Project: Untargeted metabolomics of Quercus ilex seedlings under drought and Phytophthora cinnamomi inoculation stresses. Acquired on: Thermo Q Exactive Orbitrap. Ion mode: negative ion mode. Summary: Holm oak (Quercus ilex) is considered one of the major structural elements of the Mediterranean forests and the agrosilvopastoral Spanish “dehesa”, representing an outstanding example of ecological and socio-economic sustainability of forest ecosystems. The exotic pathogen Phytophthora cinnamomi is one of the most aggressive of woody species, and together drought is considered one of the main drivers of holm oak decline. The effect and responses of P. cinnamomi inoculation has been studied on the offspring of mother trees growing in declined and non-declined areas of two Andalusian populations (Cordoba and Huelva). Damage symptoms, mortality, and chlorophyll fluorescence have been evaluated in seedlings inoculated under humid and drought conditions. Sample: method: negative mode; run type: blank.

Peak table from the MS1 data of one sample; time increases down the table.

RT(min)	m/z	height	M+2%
4.08	78.9590	3.5e6	-
4.08	89.0243	1.1e6	-
4.09	100.9334	1.7e6	-
4.12	112.4210	6.7e5	-
4.12	112.9989	2.6e5	-
4.13	113.5556	8.5e5	-
4.13	112.4195	8.5e5	-
4.13	113.0256	2.0e5	-
4.13	112.9591	1.9e5	-
4.13	112.9719	1.8e5	-
4.15	96.9600	8.7e5	-
4.15	113.0242	4.1e5	-
4.15	112.9456	2.9e5	-
4.16	89.0243	1.1e6	-
4.17	75.0086	6.3e5	-
4.19	89.0243	9.8e5	-
4.19	100.9334	2.1e6	-
4.20	78.9589	3.7e6	-
4.20	113.5546	9.0e5	-
4.22	113.5553	1.1e6	-
4.22	113.0017	1.9e5	-
4.22	112.9708	1.8e5	-
4.23	112.4185	5.8e5	-
4.24	112.4202	1.1e6	-
4.24	89.0243	9.7e5	-
4.24	113.5544	8.0e5	-
4.25	75.0086	6.4e5	-
4.27	100.9334	2.1e6	-
4.28	102.9566	1.3e6	-
4.28	87.0086	6.8e5	-
4.28	112.9895	2.5e6	-
4.29	112.4199	8.6e5	-
4.30	113.5544	8.6e5	-
4.31	112.4188	5.3e5	-
4.31	89.0243	1.0e6	-
4.31	113.5531	4.8e5	-
4.33	172.0976	3.4e5	-
4.35	112.4215	3.1e5	-
4.36	110.9757	1.5e6	-
4.36	113.5550	8.8e5	-
4.36	112.9456	3.0e5	-
4.36	112.4206	8.4e5	-
4.37	112.9969	3.0e5	-
4.38	78.9589	3.5e6	-
4.38	112.9462	3.7e5	-
4.39	100.9334	2.1e6	-
4.40	165.0189	2.8e5	-
4.41	113.5568	4.2e5	-
4.42	89.0243	1.0e6	-
4.43	112.4210	7.1e5	-
4.44	75.0086	5.7e5	-
4.45	100.9334	2.1e6	-
4.45	112.4216	5.0e5	-
4.46	78.9589	3.7e6	-
4.46	113.5546	6.8e5	-
4.49	163.0610	1.7e5	-
4.49	112.4188	2.7e5	-
4.50	100.9334	2.3e6	-
4.50	89.0243	1.1e6	-
4.50	110.9757	1.6e6	-
4.52	113.5544	6.5e5	-
4.53	112.9924	5.1e5	-
4.54	100.9334	2.4e6	-
4.54	112.4217	4.9e5	-
4.54	113.0240	4.3e5	-
4.56	78.9589	3.5e6	-
4.56	112.9901	2.1e6	-
4.57	96.9600	7.7e5	-
4.57	113.5518	1.5e5	-
4.60	75.0086	6.1e5	-
4.60	113.0244	4.0e5	-
4.60	100.9334	2.5e6	-
4.60	113.5544	1.0e6	-
4.60	118.9264	4.3e5	-
4.61	78.9589	3.4e6	-
4.61	89.0243	1.0e6	-
4.61	112.4200	9.6e5	-
4.62	159.0661	1.6e5	-
4.65	78.9589	3.4e6	-
4.65	75.0086	6.0e5	-
4.65	113.5531	4.8e5	-
4.65	119.0346	1.6e5	-
4.66	112.4204	7.7e5	-
4.67	110.9757	1.7e6	-
4.67	113.5555	7.3e5	-
4.68	113.5571	2.3e5	-
4.68	78.9589	3.7e6	-
4.68	100.9334	2.7e6	-
4.69	113.0117	2.3e5	-
4.69	334.9108	2.0e5	-
4.70	113.0240	4.6e5	-
4.72	89.0243	9.8e5	-
4.74	78.9590	3.2e6	-
4.74	75.0086	6.0e5	-
4.75	113.5534	5.5e5	-
4.77	113.0242	4.8e5	-
4.77	110.9757	1.6e6	-
4.80	96.9600	7.4e5	-
4.82	100.9334	2.6e6	-
4.82	131.0711	1.2e6	-
4.82	113.5549	1.1e6	-
4.82	112.4198	1.0e6	-
4.82	222.9153	4.0e5	-
4.84	78.9589	3.5e6	-
4.84	89.0243	1.0e6	-
4.85	110.9757	1.6e6	-
4.85	113.5532	4.4e5	-
4.85	184.9567	2.7e5	-
4.88	100.9334	2.8e6	-
4.88	110.9757	1.8e6	-
4.89	96.9600	7.3e5	-
4.89	112.4191	7.2e5	-
4.89	303.9130	5.7e5	-
4.90	78.9589	3.5e6	-
4.90	168.9891	3.8e5	-
4.90	346.8858	1.5e5	-
4.91	112.9688	1.6e5	-
4.92	113.5550	8.7e5	-
4.92	112.4203	8.6e5	-
4.93	75.0086	5.9e5	-
4.93	100.9334	3.0e6	-
4.93	113.5569	2.5e5	-
4.94	212.9788	2.7e5	-
4.95	112.9895	2.4e6	-
4.98	110.9757	1.9e6	-
4.98	112.4188	7.2e5	-
4.99	100.9334	3.0e6	-
5.00	227.9126	2.1e5	-
5.00	78.9589	3.4e6	-
5.00	112.4214	3.7e5	-
5.00	138.0194	2.0e5	-
5.01	75.0086	6.5e5	-
5.01	117.9285	1.7e6	-
5.03	113.5544	8.6e5	-
5.03	112.4197	8.0e5	-
5.04	110.9757	2.0e6	-
5.06	78.9589	3.2e6	-
5.07	112.9940	3.8e5	-
5.07	100.9334	2.9e6	-
5.07	112.4205	9.7e5	-
5.07	113.5552	9.6e5	-
5.08	113.0110	1.8e5	-
5.08	113.0256	2.7e5	-
5.11	112.4193	6.8e5	-
5.12	112.4205	5.9e5	-
5.13	100.9334	3.5e6	-
5.13	78.9589	3.1e6	-
5.13	96.9600	7.2e5	-
5.13	113.5554	6.8e5	-
5.14	96.9661	3.4e5	-
5.14	99.0087	2.0e5	-
5.15	113.5563	9.2e5	-
5.15	112.4194	9.2e5	-
5.16	113.5548	7.6e5	-
5.18	112.9982	2.7e5	-
5.19	110.9757	2.0e6	-
5.19	112.4203	5.5e5	-
5.19	113.0115	2.2e5	-
5.19	100.9334	3.3e6	-
5.19	96.9600	7.1e5	-
5.19	96.9720	6.8e5	-
5.19	112.9461	3.1e5	-
5.21	113.0244	4.5e5	-
5.22	78.9589	3.0e6	-
5.22	110.9757	1.9e6	-
5.22	75.0086	5.9e5	-
5.22	78.9589	3.3e6	-
5.22	113.5541	8.6e5	-
5.22	112.4196	8.2e5	-
5.23	113.5558	6.2e5	-
5.23	207.0118	1.8e5	-
5.23	75.0086	6.1e5	-
5.24	100.9334	3.3e6	-
5.24	126.9048	1.2e6	-
5.25	254.1007	4.8e5	-
5.25	284.0901	1.9e5	-
5.25	306.0721	1.8e5	-
5.26	99.9255	2.7e5	-
5.27	78.9589	3.2e6	-
5.28	112.4218	4.0e5	-
5.29	110.9757	2.1e6	-
5.29	87.0086	6.1e5	-
5.29	112.9709	2.1e5	-
5.29	113.0114	1.8e5	-
5.30	113.5549	9.7e5	-
5.30	112.4197	9.6e5	-
5.30	110.9757	2.1e6	-
5.30	119.9075	1.8e5	-
5.34	78.9589	3.1e6	-
5.34	102.9567	1.5e6	-
5.34	113.5549	1.0e6	-
5.34	112.4200	1.0e6	-
5.34	89.0243	1.0e6	-
5.35	179.0348	2.2e5	-
5.35	112.4213	6.9e5	-
5.35	159.0661	1.8e5	-
5.38	100.9334	3.7e6	-
5.38	112.4209	7.1e5	-
5.40	78.9589	3.1e6	-
5.40	113.5551	5.1e5	-
5.41	110.9757	2.3e6	-
5.45	113.5547	7.1e5	-
5.45	112.4215	7.0e5	-
5.45	112.4187	3.4e5	-
5.47	151.0397	1.5e5	-
5.48	89.0243	9.1e5	-
5.50	110.9757	2.2e6	-
5.51	78.9589	3.1e6	-
5.55	112.4189	6.1e5	-
5.55	112.4210	5.6e5	-
5.56	110.9757	2.2e6	-
5.56	112.9896	2.5e6	-
5.56	102.9567	1.7e6	-
5.56	112.9466	3.7e5	-
5.57	112.9456	3.4e5	-
5.58	173.0816	6.2e5	-
5.59	110.9757	2.3e6	-
5.60	113.5541	9.0e5	-
5.61	112.4193	6.8e5	-
5.62	112.9895	2.6e6	-
5.62	113.5547	9.9e5	-
5.62	112.4206	9.8e5	-
5.63	248.9733	1.6e5	-
5.64	96.9722	6.4e5	-
5.64	96.9600	5.6e5	-
5.65	112.9589	2.0e5	-
5.65	78.9589	3.0e6	-
5.65	110.9757	2.4e6	-
5.65	102.9567	1.5e6	-
5.65	118.9264	4.5e5	-
5.65	112.9459	3.2e5	-
5.66	130.9439	2.0e6	-
5.66	89.0243	9.4e5	-
5.68	130.9439	2.1e6	-
5.68	112.9468	3.1e5	-
5.69	113.0123	1.6e5	-
5.69	112.9715	2.4e5	-
5.70	113.5549	1.2e6	-
5.70	112.4205	1.1e6	-
5.70	171.0660	1.4e6	-
5.70	127.0764	2.1e5	-
5.71	78.9589	3.0e6	-
5.71	113.5564	4.8e5	-
5.73	113.5571	2.4e5	-
5.73	248.9724	1.7e5	-
5.74	130.9439	2.2e6	-
5.74	87.0086	5.1e5	-
5.74	211.0974	1.5e5	-
5.75	112.9456	3.2e5	-
5.75	78.9589	3.0e6	-
5.76	117.9285	1.9e6	-
5.76	112.4229	1.7e5	-
5.77	115.9203	1.0e6	-
5.77	101.9335	7.1e5	-
5.78	78.9589	3.2e6	-
5.78	102.9566	1.5e6	-
5.78	89.0243	9.7e5	-
5.79	110.9757	2.5e6	-
5.79	113.5549	8.8e5	-
5.80	112.9896	2.5e6	-
5.80	115.0396	2.0e5	-
5.81	130.9439	2.3e6	-
5.82	248.9729	1.9e5	-
5.83	112.9966	3.6e5	-
5.84	144.9232	1.5e6	-
5.84	248.9185	1.8e5	-
5.85	112.4218	3.8e5	-
5.85	130.9439	2.4e6	-
5.86	78.9589	3.1e6	-
5.86	87.0086	6.3e5	-
5.86	332.8688	2.4e5	-
5.87	112.4202	7.8e5	-
5.87	113.5542	7.3e5	-
5.87	248.9727	1.8e5	-
5.89	117.9285	1.7e6	-
5.89	112.4179	2.7e5	-
5.89	112.9896	2.6e6	-
5.89	113.0243	5.2e5	-
5.90	110.9757	2.4e6	-
5.91	130.9439	2.4e6	-
5.91	112.9820	3.8e6	-
5.91	112.4227	3.1e5	-
5.91	227.0923	3.1e5	-
5.92	113.5542	7.3e5	-
5.94	112.9456	3.2e5	-
5.94	113.5557	7.9e5	-
5.94	262.8795	2.6e5	-
5.95	113.0246	4.5e5	-
5.95	113.0112	1.6e5	-
5.96	112.9926	5.7e5	-
5.96	112.4203	7.2e5	-
5.97	112.4187	3.6e5	-
5.99	130.9439	2.5e6	-
6.00	110.9757	2.6e6	-
6.00	119.9075	1.8e5	-
6.00	101.9410	1.7e5	-
6.00	377.8662	3.8e5	-
6.01	78.9590	2.6e6	-
6.02	130.9439	2.5e6	-
6.02	213.0554	4.8e5	-
6.02	112.9464	3.3e5	-
6.03	89.0243	9.8e5	-
6.03	112.9986	2.1e5	-
6.04	112.4209	8.5e5	-
6.05	130.9439	2.6e6	-
6.05	112.4191	6.8e5	-
6.06	112.9899	2.5e6	-
6.06	248.9715	2.0e5	-
6.07	110.9757	2.7e6	-
6.08	112.4184	4.9e5	-
6.09	75.0086	5.8e5	-
6.10	172.9409	2.1e5	-
6.11	78.9590	2.6e6	-
6.11	102.9567	1.5e6	-
6.12	193.9516	3.3e5	-
6.13	144.9232	1.4e6	-
6.13	113.0241	4.2e5	-
6.13	112.9714	2.7e5	-
6.13	78.9589	2.9e6	-
6.13	130.9439	2.7e6	-
6.13	152.9779	6.5e5	-
6.13	112.9979	2.6e5	-
6.13	248.9732	2.1e5	-
6.15	101.9336	8.4e5	-
6.15	112.9471	2.7e5	-
6.15	130.9439	2.6e6	-
6.15	112.4201	8.0e5	-
6.16	110.9757	2.8e6	-
6.16	102.9566	1.6e6	-
6.16	113.5544	7.5e5	-
6.16	113.0242	3.8e5	-
6.16	113.0116	2.1e5	-
6.17	112.4208	5.2e5	-
6.17	117.9285	1.9e6	-
6.18	78.9589	3.0e6	-
6.18	261.1338	3.3e5	-
6.18	146.0245	1.8e5	-
6.18	113.0240	4.7e5	-
6.19	112.9895	2.7e6	-
6.19	99.9255	3.7e5	-
6.19	78.9589	2.8e6	-
6.19	144.9232	1.5e6	-
6.19	113.5552	9.8e5	-
6.19	112.4196	9.7e5	-
6.19	177.9567	3.1e5	-
6.21	110.9757	3.0e6	-
6.21	170.9442	4.0e5	-
6.21	99.9255	3.8e5	-
6.21	113.5572	3.3e5	-
6.21	117.9285	1.9e6	-
6.21	113.0006	2.1e5	-
6.22	96.9662	2.4e5	-
6.25	112.9469	3.2e5	-
6.25	112.4217	4.8e5	-
6.26	78.9589	2.7e6	-
6.26	130.9439	2.9e6	-
6.26	115.9960	1.6e5	-
6.27	112.4234	1.8e5	-
6.28	144.9232	1.5e6	-
6.28	130.9439	2.9e6	-
6.28	102.9566	1.7e6	-
6.29	110.9757	2.9e6	-
6.29	170.9441	4.5e5	-
6.30	115.9958	1.5e5	-
6.31	99.9255	4.0e5	-
6.32	78.9589	2.9e6	-
6.32	365.8853	1.8e5	-
6.34	89.0243	9.4e5	-
6.34	87.0086	5.3e5	-
6.34	211.9178	3.1e5	-
6.34	112.4184	5.5e5	-
6.35	113.5562	3.7e5	-
6.36	113.0246	4.1e5	-
6.36	78.9589	2.7e6	-
6.37	130.9439	3.2e6	-
6.37	144.9232	1.6e6	-
6.38	110.9757	3.0e6	-
6.40	102.9567	1.6e6	-
6.41	130.9439	3.3e6	-
6.42	113.5549	1.1e6	-
6.42	112.4198	1.1e6	-
6.42	89.0243	9.2e5	-
6.43	156.9295	1.5e5	-
6.44	187.0973	3.4e6	-
6.44	78.9589	2.9e6	-
6.44	209.0792	6.1e5	-
6.44	112.9467	2.9e5	-
6.44	145.0868	5.3e5	-
6.45	112.9991	2.8e5	-
6.45	222.9504	2.4e5	-
6.45	117.9285	2.0e6	-
6.46	289.9339	4.4e5	-
6.46	112.9587	1.6e5	-
6.47	113.0244	4.7e5	-
6.47	113.5535	6.4e5	-
6.48	78.9589	2.8e6	-
6.48	112.4209	9.2e5	-
6.50	171.1024	5.6e5	-
6.51	160.9353	3.5e5	-
6.51	128.9593	1.6e5	-
